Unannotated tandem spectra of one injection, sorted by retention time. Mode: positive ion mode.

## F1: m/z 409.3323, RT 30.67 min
107.0697; 25
133.0893; 45
285.2771; 34
347.3194; 22
391.3428; 634
392.3450; 143
393.3478; 24
409.3282; 999

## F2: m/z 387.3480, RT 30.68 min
91.0484; 67
93.0655; 87
95.0806; 200
97.0929; 60
101.0495; 46
105.0600; 47
107.0725; 45
109.1034; 63
119.0859; 35
121.0972; 51
133.0960; 92
263.2300; 239
264.2498; 52
269.2199; 48
271.2136; 35
281.2425; 155
297.2375; 119
298.2495; 57
299.2513; 171
300.2584; 50
301.1405; 40
307.2667; 109
327.2106; 46
339.3319; 70
340.3252; 42
371.2548; 67
384.3125; 134
385.3279; 999

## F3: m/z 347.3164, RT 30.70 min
91.0062; 273
95.0817; 236
107.0640; 545
108.0792; 618
109.0935; 999
115.0655; 563
119.0783; 654
135.1108; 781
143.0243; 254
269.2460; 745
274.8864; 382
279.6983; 127
285.1493; 291
287.1761; 200
287.9027; 291
293.2438; 581
295.1098; 345
296.2269; 327
301.1276; 309
312.2574; 109
313.3614; 490
327.7820; 436
329.2460; 872
330.2387; 327
331.2222; 509
332.0766; 254

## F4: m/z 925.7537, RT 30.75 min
95.0751; 48
105.0636; 52
107.1011; 65
109.1077; 145
110.0955; 46
259.2306; 61
327.2997; 59
328.3050; 46
355.3328; 73
356.3434; 45
369.3595; 119
408.3754; 59
463.4283; 78
464.4134; 61
476.4265; 61
485.3285; 54
491.4482; 45
504.4626; 55
601.5754; 49
681.6487; 186
682.6299; 999
683.6396; 845
684.6431; 219
700.6545; 81
701.6536; 115
702.6736; 44
719.6772; 56
855.7119; 61

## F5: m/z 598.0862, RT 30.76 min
97.0643; 164
131.0819; 185
133.0770; 180
265.1607; 367
283.1734; 312
283.2715; 999
284.2589; 303
299.2458; 180
309.2039; 488
310.1852; 189
313.3007; 604
314.2800; 322
325.2648; 335
326.2349; 219
327.2817; 280
353.2295; 401
357.3366; 468
371.2304; 306
397.2421; 351
415.2863; 317
441.2542; 315
503.2967; 185
563.4805; 424
565.4057; 176
580.4115; 189
583.4406; 290
595.3235; 178
596.4293; 607

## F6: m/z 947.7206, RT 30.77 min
129.0594; 72
283.2536; 149
289.1272; 56
291.2143; 109
301.0710; 58
339.2337; 61
341.2975; 56
349.3586; 68
356.2623; 67
388.0930; 63
420.2507; 75
455.4390; 65
461.3205; 56
507.4829; 60
526.3460; 70
539.2623; 67
565.4617; 58
591.4867; 75
641.4017; 75
662.4511; 60
740.4736; 63
795.6556; 68
811.6929; 65
812.6843; 999
813.6859; 488
814.6902; 126
916.4754; 61
933.6554; 112

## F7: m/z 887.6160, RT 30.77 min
101.0499; 348
106.0762; 365
115.0690; 321
133.0803; 408
263.1802; 356
267.1740; 321
283.2671; 999
311.1999; 339
318.6917; 539
331.2419; 339
351.2550; 365
393.1162; 321
421.2118; 365
430.1325; 313
437.2000; 391
442.3348; 382
444.3508; 513
445.3533; 417
446.3645; 443
472.3694; 521
491.1324; 348
498.2449; 426
507.3737; 791
521.2903; 391
668.2709; 469
682.6680; 521
787.4348; 452
873.6526; 356

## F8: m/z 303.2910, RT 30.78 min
91.0499; 999
91.1034; 422
91.9826; 155
120.0735; 821
121.0888; 999
273.1049; 621
284.2929; 755
300.1367; 666
301.1213; 555

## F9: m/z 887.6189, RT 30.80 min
133.0875; 438
269.2640; 324
283.2543; 780
309.1408; 324
315.2624; 386
319.0662; 377
335.3613; 342
341.7279; 447
353.1838; 324
364.2756; 456
368.1638; 324
369.2868; 464
370.2124; 377
413.3697; 342
444.3486; 780
446.3660; 438
448.2924; 456
449.3898; 342
485.3732; 324
491.4130; 333
525.4960; 333
648.4184; 403
681.6473; 999
692.2932; 359
707.4560; 342
748.5506; 359
753.5381; 324
873.5985; 324

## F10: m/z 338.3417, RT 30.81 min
95.0777; 232
99.0192; 248
100.0746; 352
111.0776; 328
121.0977; 312
126.0288; 312
145.0981; 352
254.2800; 272
261.2120; 471
263.2286; 416
268.2661; 328
282.2573; 280
287.2289; 240
295.1219; 503
301.2999; 248
303.2197; 256
303.3130; 735
304.3452; 288
305.2577; 583
307.2409; 256
308.2055; 448
310.3116; 200
319.2513; 280
320.1952; 256
321.3190; 999
322.2855; 551
323.1620; 296
336.2523; 408

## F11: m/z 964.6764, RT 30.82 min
117.0876; 169
119.0775; 101
133.0821; 139
277.2020; 189
278.2029; 172
309.2533; 102
311.3335; 241
317.2348; 240
318.2242; 457
320.2419; 157
335.2415; 999
336.2411; 894
339.3003; 158
351.2339; 95
353.2456; 457
354.2526; 298
355.2596; 95
367.8145; 95
369.3733; 210
379.2562; 238
380.2586; 127
397.2738; 201
398.2717; 192
427.4331; 96
428.4155; 197
889.3678; 96
948.6213; 99
964.6647; 410

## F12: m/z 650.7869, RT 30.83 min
109.1003; 497
267.1638; 364
270.7216; 353
283.2554; 872
285.6844; 342
291.2152; 475
295.2699; 370
307.2637; 933
309.2673; 696
327.2000; 453
339.3136; 988
353.2191; 524
354.7948; 364
369.3335; 375
371.2202; 999
373.2426; 386
376.2762; 364
379.2466; 519
383.3235; 364
397.2439; 950
398.2607; 364
564.3408; 386
604.4415; 386
612.4716; 408
615.4017; 723
635.3949; 955
647.5352; 469
648.4653; 861

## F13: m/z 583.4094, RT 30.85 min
133.0827; 232
265.1609; 185
283.1860; 213
284.1684; 172
293.2125; 172
309.1945; 452
311.2545; 248
313.2929; 345
314.2964; 211
327.2007; 191
353.2153; 234
357.3327; 665
358.3423; 170
371.2318; 999
372.2479; 172
397.2287; 374
415.2526; 267
489.3897; 146
503.2875; 250
511.3846; 161
537.5182; 189
549.4761; 180
564.3577; 150
566.4297; 208
567.4590; 150
580.5422; 263
581.3604; 360
581.5714; 332

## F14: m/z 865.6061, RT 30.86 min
95.0452; 454
101.0790; 464
128.0633; 434
133.0879; 383
192.2278; 404
276.1704; 424
282.1847; 535
295.6968; 525
306.7593; 383
309.2659; 545
313.3167; 999
337.2431; 555
355.2156; 706
357.3523; 535
365.4026; 404
370.8047; 464
371.2295; 414
409.3152; 616
421.2846; 394
423.2984; 999
453.8528; 444
471.2986; 484
482.2488; 484
551.4124; 404
565.5281; 454
640.3376; 394
716.3668; 394
802.4311; 394

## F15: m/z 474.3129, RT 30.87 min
105.0577; 86
115.0524; 85
117.0620; 100
133.0930; 51
250.0541; 68
269.1129; 53
277.2100; 64
295.1917; 50
305.2017; 143
306.1160; 108
307.2950; 76
309.2704; 50
362.1822; 803
363.2229; 130
375.2574; 87
385.3844; 82
395.2460; 64
396.2677; 53
415.2567; 72
418.2461; 999
418.4319; 51
419.1127; 56
419.2525; 196
424.3336; 58
439.2789; 70
459.2804; 141
472.3964; 112
474.3154; 240

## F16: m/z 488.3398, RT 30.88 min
91.0478; 999
92.0511; 194
101.0654; 137
109.0982; 99
163.0696; 154
247.2049; 68
284.2703; 75
285.2448; 109
291.2280; 233
304.2439; 58
306.1213; 66
327.2485; 59
337.3039; 74
345.1754; 336
346.1659; 163
353.3107; 61
362.1888; 272
389.2399; 65
393.3434; 65
407.3059; 361
418.2438; 438
418.3766; 75
444.3657; 133
445.3118; 70
453.3853; 101
474.3088; 496
485.2796; 59
486.3595; 90

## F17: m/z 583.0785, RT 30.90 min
117.0783; 187
133.0855; 587
265.1649; 205
283.1663; 168
283.2623; 239
295.6894; 225
309.1805; 619
311.2465; 237
313.3077; 660
314.3022; 168
327.2101; 285
333.1895; 147
351.2083; 158
353.2306; 374
357.3385; 536
358.3224; 145
371.2199; 999
372.2311; 168
377.2069; 192
515.3323; 133
520.3203; 160
533.4703; 165
547.3428; 224
563.5347; 185
567.4467; 247
580.5798; 225
581.3718; 275
581.5432; 517

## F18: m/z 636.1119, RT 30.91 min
109.0938; 42
117.0882; 54
133.0834; 48
282.2820; 47
283.2622; 38
291.2208; 51
297.2703; 83
308.2989; 97
309.1996; 56
310.3062; 87
311.3311; 141
312.3422; 43
339.3162; 79
353.2075; 39
369.3725; 224
371.2317; 37
383.3563; 38
427.4063; 38
429.3411; 37
441.2528; 40
495.4372; 999
496.4412; 240
497.4412; 37
591.3697; 48
619.5449; 135
620.5484; 44
633.5087; 39
634.4429; 77

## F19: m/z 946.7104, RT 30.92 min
97.0483; 517
101.0600; 562
117.0621; 390
256.1041; 425
283.2597; 746
291.2332; 655
304.2330; 344
331.2414; 655
369.3797; 425
377.1422; 344
401.4120; 368
410.3601; 482
466.3703; 539
467.3476; 999
543.4211; 356
547.4993; 528
563.3312; 368
566.3505; 494
585.3478; 368
595.3226; 390
606.3536; 413
617.5150; 390
625.5704; 436
631.3410; 459
745.3731; 390
811.6743; 562
812.8951; 356
933.5789; 402

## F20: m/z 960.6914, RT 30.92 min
99.0533; 44
107.0770; 37
109.1040; 47
159.1015; 49
177.1579; 40
299.2033; 39
305.1295; 35
308.2625; 36
309.2779; 999
310.1545; 45
310.2754; 707
311.2948; 129
325.2993; 57
335.2427; 57
353.2596; 72
356.2696; 53
358.1349; 42
367.4013; 49
381.2308; 42
395.2674; 42
395.3741; 46
397.2685; 59
427.3817; 37
486.3796; 37
600.3954; 40
617.3292; 44
944.6624; 57
944.9303; 36

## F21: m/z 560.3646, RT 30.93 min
91.0449; 38
134.0475; 20
182.0485; 32
283.2391; 24
285.2260; 34
292.2469; 20
305.2482; 21
306.2229; 28
307.2522; 35
309.1984; 21
335.2226; 22
365.3059; 30
382.1788; 21
389.2307; 29
416.2810; 21
445.3959; 22
492.2967; 225
493.2990; 69
504.2856; 71
505.2938; 59
523.3897; 20
542.3951; 32
547.3279; 32
557.3167; 29
557.5300; 24
558.3376; 42
558.5030; 50
560.3610; 999

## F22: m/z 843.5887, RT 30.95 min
97.0966; 393
133.1034; 586
283.1709; 586
283.2513; 565
289.2191; 599
296.7003; 379
309.1790; 627
313.3045; 999
314.3005; 400
335.2790; 420
341.7784; 620
342.2850; 593
344.2995; 455
353.2184; 799
353.8095; 386
357.3256; 455
358.3296; 379
366.2837; 469
377.2134; 434
386.3021; 462
397.2326; 448
430.2466; 386
485.3132; 462
504.3098; 379
591.3582; 372
828.5952; 523
836.0919; 861
836.5752; 544

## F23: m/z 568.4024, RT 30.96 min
89.0496; 155
91.0499; 131
93.0604; 155
97.0920; 145
105.0633; 414
109.0955; 134
117.0857; 294
133.0852; 285
265.1473; 149
283.1633; 267
309.1818; 420
311.1920; 166
313.3051; 513
327.2162; 171
341.7688; 140
357.3338; 513
358.3368; 191
371.2284; 999
372.2388; 160
397.2440; 281
429.3540; 210
503.3081; 316
547.3423; 145
550.5428; 328
553.4404; 418
565.5989; 291
566.4146; 256
566.6086; 834

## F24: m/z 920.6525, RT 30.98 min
90.0573; 380
133.0787; 511
147.0766; 387
277.2108; 349
278.1968; 596
293.2534; 356
318.2492; 496
335.2501; 511
336.2357; 983
337.2482; 310
340.3199; 410
353.2492; 999
355.2393; 325
369.3559; 318
383.3102; 387
397.3013; 380
398.2849; 875
409.3994; 380
415.2923; 457
485.2579; 356
486.8743; 441
524.4231; 341
585.6282; 341
592.3899; 372
597.3712; 318
605.5215; 364
905.6462; 472
915.6228; 372

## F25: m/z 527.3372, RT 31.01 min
95.0756; 96
107.0496; 104
109.1013; 194
117.0909; 125
119.0796; 114
257.2111; 258
284.1762; 153
291.2253; 147
306.2484; 100
313.2737; 999
315.2804; 107
325.2849; 193
327.2024; 878
328.2019; 256
343.1500; 94
384.2485; 118
393.2537; 116
453.2933; 138
471.3824; 105
477.2319; 142
495.4465; 937
498.3783; 125
509.4074; 193
510.3837; 191
512.4398; 109
524.2957; 94
524.5886; 525
525.4922; 605

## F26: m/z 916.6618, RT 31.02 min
125.0552; 159
133.0751; 205
291.2477; 132
309.2872; 639
310.2778; 658
311.2841; 403
313.2079; 190
317.2350; 329
320.2481; 139
335.2350; 999
340.3181; 166
351.2957; 159
353.2408; 651
355.1331; 143
358.1312; 166
379.2500; 585
392.2069; 186
397.2666; 225
398.2792; 166
406.3249; 139
411.9741; 139
433.3206; 190
453.3564; 159
471.2961; 139
479.2845; 163
530.3981; 132
576.5205; 132
849.5881; 256

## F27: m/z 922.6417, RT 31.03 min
59.0479; 238
127.0308; 193
134.0930; 199
265.1653; 244
278.9940; 267
283.2642; 261
285.3162; 210
297.0867; 199
306.2165; 284
309.3005; 238
351.2298; 187
355.2797; 227
397.2619; 295
398.2886; 301
401.3213; 244
413.3222; 238
415.2941; 999
416.2997; 482
424.3295; 193
425.3932; 284
484.3700; 199
608.6366; 199
632.4807; 199
844.0121; 193
889.6393; 221
890.4969; 199
909.7014; 193
918.0614; 221

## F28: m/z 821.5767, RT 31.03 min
117.0922; 285
133.0846; 533
265.1607; 312
274.1883; 336
295.6869; 152
313.3003; 481
318.1947; 242
318.7037; 212
342.2520; 199
353.2113; 383
357.3397; 349
385.8046; 178
386.2980; 195
397.2686; 150
400.2789; 160
408.8115; 184
423.3038; 272
424.3026; 188
429.8218; 216
439.3166; 171
449.7767; 165
524.4443; 190
551.5399; 188
813.0774; 488
813.5703; 360
814.0532; 588
814.5630; 323
821.5714; 999

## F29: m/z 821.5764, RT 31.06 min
115.0638; 72
117.0896; 177
133.0824; 237
134.0902; 64
265.1609; 87
274.1739; 133
296.1927; 97
309.1914; 121
313.3019; 259
319.7788; 114
339.7004; 78
341.7783; 121
342.2813; 79
353.2175; 113
357.3346; 206
358.3447; 69
363.7815; 162
364.3064; 67
385.7927; 137
386.3016; 78
407.8015; 90
429.8228; 82
441.2739; 109
813.0511; 194
813.5680; 402
814.0909; 173
814.5422; 64
821.5752; 999

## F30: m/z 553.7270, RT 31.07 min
91.0465; 244
109.0939; 227
113.0593; 337
133.0916; 322
176.1405; 176
299.3459; 173
309.1952; 391
311.2546; 209
313.3010; 262
315.2955; 483
327.1970; 417
349.1834; 173
353.2468; 173
355.0723; 188
357.3242; 593
371.2434; 301
386.2255; 170
427.3533; 200
441.2950; 256
459.2772; 197
503.2987; 271
517.3779; 179
521.4485; 551
539.3938; 316
550.4628; 385
550.6251; 856
551.5092; 999
551.6156; 880

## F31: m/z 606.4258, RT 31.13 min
109.1006; 84
115.0728; 127
117.0903; 153
266.9931; 62
282.2708; 91
284.9998; 68
287.2377; 65
291.2119; 181
299.0630; 191
307.2558; 75
309.2582; 198
310.2683; 62
349.2619; 277
351.2971; 103
355.0694; 999
369.3030; 101
371.0961; 95
407.3068; 199
415.0386; 103
465.3445; 165
489.0452; 129
523.3829; 85
587.4515; 140
588.4521; 62
591.3751; 66
603.5185; 143
604.3414; 83
604.5554; 169

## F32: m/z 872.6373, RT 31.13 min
93.0633; 137
105.0676; 137
111.1117; 125
267.1803; 125
283.2176; 131
284.0976; 140
293.2310; 243
301.2482; 146
309.2748; 999
310.2831; 669
311.3017; 202
314.1987; 121
316.2968; 125
325.1462; 600
335.2350; 174
353.2654; 308
355.2771; 177
365.2339; 134
482.3533; 215
563.5048; 140
589.5400; 152
640.3514; 131
703.6093; 131
710.6981; 162
711.6685; 361
711.8355; 125
823.6373; 165
856.6347; 152

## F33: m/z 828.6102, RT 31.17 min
133.0821; 42
309.2766; 999
310.2824; 424
311.2800; 66
399.3452; 32
441.3563; 41
483.3312; 32
811.5645; 54
812.5803; 90
813.5771; 41
828.6085; 402

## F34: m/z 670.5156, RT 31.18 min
107.0732; 34
263.2400; 35
281.1155; 48
282.2627; 32
282.8267; 35
283.2624; 999
284.2658; 307
299.2374; 45
300.2655; 42
309.1832; 70
351.3376; 35
369.3318; 66
381.2950; 30
398.3081; 31
399.2740; 33
415.3434; 45
416.3436; 53
459.2807; 56
535.4182; 45
650.6197; 36
653.4810; 256
654.4752; 71
667.4446; 94
667.5961; 55
668.4575; 102
668.6364; 79
670.5083; 463

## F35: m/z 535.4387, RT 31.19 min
109.1108; 25
119.0747; 22
209.1042; 23
269.2052; 29
291.1959; 31
313.2462; 44
320.7593; 25
325.1208; 24
325.3081; 102
335.2453; 26
353.2097; 29
363.3128; 24
381.3386; 38
426.2642; 36
481.7809; 23
483.3833; 78
485.4137; 30
487.4166; 26
488.3023; 34
492.4218; 26
493.4248; 26
499.3067; 32
501.3261; 33
518.3451; 35
521.4788; 29
532.4647; 62
533.4566; 168
535.4353; 999

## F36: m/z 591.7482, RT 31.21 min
89.0569; 82
91.0432; 121
105.0767; 117
111.1112; 73
123.1188; 91
265.1576; 90
293.2310; 85
309.1735; 133
327.1938; 123
339.3203; 165
340.3394; 87
353.2065; 147
355.2612; 999
371.2301; 103
373.2669; 284
381.3463; 114
383.3616; 93
397.2611; 135
427.3061; 83
541.4179; 157
545.3586; 87
545.4831; 73
546.4999; 77
547.3603; 78
549.4908; 85
573.4117; 95
575.1116; 107
589.4128; 248

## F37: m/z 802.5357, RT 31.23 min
145.1308; 335
266.2109; 358
270.7114; 477
283.2476; 492
284.2111; 649
291.2133; 999
292.7135; 649
306.7492; 328
309.1905; 365
314.8794; 373
315.2379; 395
322.2763; 313
327.2313; 328
356.2608; 358
379.2640; 410
381.1125; 373
395.3759; 373
411.2990; 418
419.2188; 313
431.2792; 418
482.3399; 462
483.3740; 470
503.3113; 350
563.5219; 663
617.5481; 388
770.4775; 358
786.5271; 410
788.5302; 462

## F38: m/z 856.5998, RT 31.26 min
113.0589; 484
117.0893; 656
275.1742; 386
278.2848; 496
291.2021; 521
339.3310; 533
340.3122; 588
354.2320; 736
355.2876; 809
372.2547; 736
377.2748; 441
379.2956; 502
383.3493; 460
393.2082; 447
398.3070; 392
411.3783; 613
415.3015; 417
424.3088; 417
429.9875; 478
605.4916; 435
777.5549; 478
778.0085; 668
822.5798; 656
840.5981; 478
848.6094; 490
849.0883; 607
850.5714; 417
856.6066; 999

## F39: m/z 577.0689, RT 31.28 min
95.0800; 503
105.0613; 128
111.1077; 148
133.0688; 145
265.1666; 222
283.2665; 999
284.2655; 297
309.1834; 166
353.2102; 180
383.3508; 161
401.1581; 128
415.2872; 123
429.1421; 147
430.2002; 168
431.2222; 573
432.2264; 231
444.2381; 191
445.2416; 769
446.2420; 554
459.2617; 372
460.2549; 247
489.2148; 389
503.2517; 535
504.2444; 408
518.2651; 278
547.3427; 145
574.5103; 246
575.4941; 782

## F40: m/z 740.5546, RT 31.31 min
309.2785; 999
310.2805; 287
723.5206; 215
724.5246; 98
740.5500; 606

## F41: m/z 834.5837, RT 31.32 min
89.0606; 333
95.0823; 647
97.0683; 333
97.1067; 567
109.0942; 425
271.2240; 333
283.1941; 339
295.2917; 444
296.2065; 333
309.2819; 419
315.9352; 333
339.3249; 364
340.3079; 351
353.2228; 364
354.2841; 345
354.7780; 610
383.3405; 943
384.3443; 413
397.2448; 623
399.3018; 431
439.2521; 351
459.3141; 357
551.2886; 444
564.5068; 357
565.5291; 419
818.5281; 370
826.6207; 968
834.5940; 999

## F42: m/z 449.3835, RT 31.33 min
91.0500; 437
95.0784; 223
105.0696; 257
109.0941; 601
280.2348; 204
283.1952; 364
291.1863; 199
313.1852; 340
315.2200; 209
320.1600; 223
329.2903; 199
339.2186; 199
349.1987; 194
355.2891; 228
356.2578; 204
386.2957; 286
388.2856; 194
399.3225; 960
413.3760; 257
415.2649; 242
416.2736; 238
417.3206; 422
429.3536; 271
432.3912; 213
433.3766; 228
435.3438; 630
446.3608; 262
447.3495; 999

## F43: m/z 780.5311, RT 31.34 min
109.1041; 178
117.0515; 89
133.0916; 188
299.7236; 99
301.7566; 103
309.2674; 999
311.3523; 160
314.7377; 190
317.1747; 93
341.3401; 560
342.3289; 130
358.7658; 101
367.3251; 136
369.3565; 229
399.3934; 174
425.3081; 99
441.3681; 122
476.3371; 87
479.3995; 103
485.4397; 122
498.3188; 105
509.4946; 134
521.3286; 91
523.4177; 99
540.4025; 140
763.4414; 87
767.5503; 344
780.5197; 172

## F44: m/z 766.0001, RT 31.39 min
291.2124; 715
307.2422; 492
309.2094; 766
311.3019; 870
312.7527; 476
313.3038; 999
330.2239; 399
341.3416; 611
353.8048; 533
354.2186; 409
357.3184; 601
357.7698; 373
365.2814; 388
369.3576; 865
374.2295; 362
374.7604; 440
399.3832; 393
418.8104; 456
435.2333; 409
483.3402; 513
493.4324; 595
577.5141; 632
751.5631; 368
753.1606; 404
757.4774; 688
762.5786; 466
763.5331; 746
763.8755; 419

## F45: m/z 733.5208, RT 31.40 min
117.0934; 59
133.0842; 153
265.1634; 127
295.6908; 126
309.1874; 100
313.3132; 242
314.3143; 73
317.7106; 55
319.7563; 58
341.3399; 65
341.7755; 164
342.2736; 117
353.2225; 70
357.3348; 200
363.7909; 194
364.2908; 76
364.7872; 51
385.8076; 81
397.2372; 72
407.8045; 61
612.8817; 100
613.3771; 66
725.0060; 341
725.5070; 252
726.0139; 138
726.5052; 51
731.5692; 50
733.5161; 999

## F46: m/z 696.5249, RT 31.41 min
309.2793; 999
310.2813; 235
311.2904; 32
441.3545; 38
679.4947; 207
680.5017; 82
696.5234; 395

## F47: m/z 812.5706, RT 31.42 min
111.1135; 98
117.0909; 66
123.1116; 73
133.0865; 243
274.1772; 175
295.6917; 124
296.1877; 70
309.1937; 84
310.2002; 115
311.2935; 65
339.3256; 227
340.2156; 71
340.3222; 103
353.2227; 100
354.7841; 99
376.7898; 202
383.3474; 213
384.3438; 151
397.2480; 78
679.9219; 78
733.5247; 92
767.4630; 78
804.0331; 216
804.5540; 494
804.7751; 88
805.0581; 297
805.5604; 114
812.5660; 999

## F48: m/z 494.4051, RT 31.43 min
283.2615; 999
284.2665; 199
307.2542; 42
355.2619; 39
387.3003; 39
477.3816; 32
492.4585; 35

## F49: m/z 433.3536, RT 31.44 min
91.0492; 220
95.0827; 286
105.0767; 245
113.1144; 196
121.1082; 320
131.0788; 210
277.2198; 634
278.2119; 200
281.2049; 234
283.2526; 840
284.2513; 269
288.2219; 183
291.1858; 289
295.2326; 479
309.2533; 307
319.2489; 152
339.1909; 158
347.3391; 169
363.3668; 176
365.3058; 999
366.3108; 203
371.2181; 155
393.2867; 217
397.3285; 293
415.2507; 579
416.4367; 169
417.3557; 162
431.3278; 720

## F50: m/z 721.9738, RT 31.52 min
117.0895; 272
262.1227; 552
269.7210; 303
291.2146; 254
299.2517; 259
311.3127; 370
313.3139; 419
314.1684; 239
327.0784; 380
328.1626; 352
330.2254; 293
341.3466; 339
352.2408; 555
353.2170; 573
357.3323; 378
369.3714; 537
374.2387; 324
397.2370; 316
397.3707; 357
411.3672; 380
705.4855; 786
706.5035; 252
707.6038; 331
713.9986; 231
718.5620; 290
719.5051; 280
719.5565; 360
721.9747; 999

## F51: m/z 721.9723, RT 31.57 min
133.0795; 367
262.1289; 403
271.1727; 301
284.1382; 704
291.2000; 292
293.1829; 256
300.2199; 253
309.1900; 397
311.3116; 367
312.3053; 388
313.3002; 554
341.3504; 490
357.3464; 286
369.3689; 427
371.2674; 277
398.2622; 265
411.3626; 364
423.2890; 259
427.4045; 373
459.2536; 259
469.3728; 271
705.4794; 641
706.5135; 578
707.5317; 683
713.4669; 334
719.4587; 370
719.5486; 337
721.9799; 999

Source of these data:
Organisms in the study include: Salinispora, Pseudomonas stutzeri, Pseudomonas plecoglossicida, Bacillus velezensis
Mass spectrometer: micrOTOF-Q II
Preparation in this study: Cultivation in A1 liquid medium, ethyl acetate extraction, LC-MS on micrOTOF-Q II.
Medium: A1 liquid medium
Extract: ethyl acetate
Material: culture extract
Dataset: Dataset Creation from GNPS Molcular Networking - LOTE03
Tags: Marine, Bacteria
Repository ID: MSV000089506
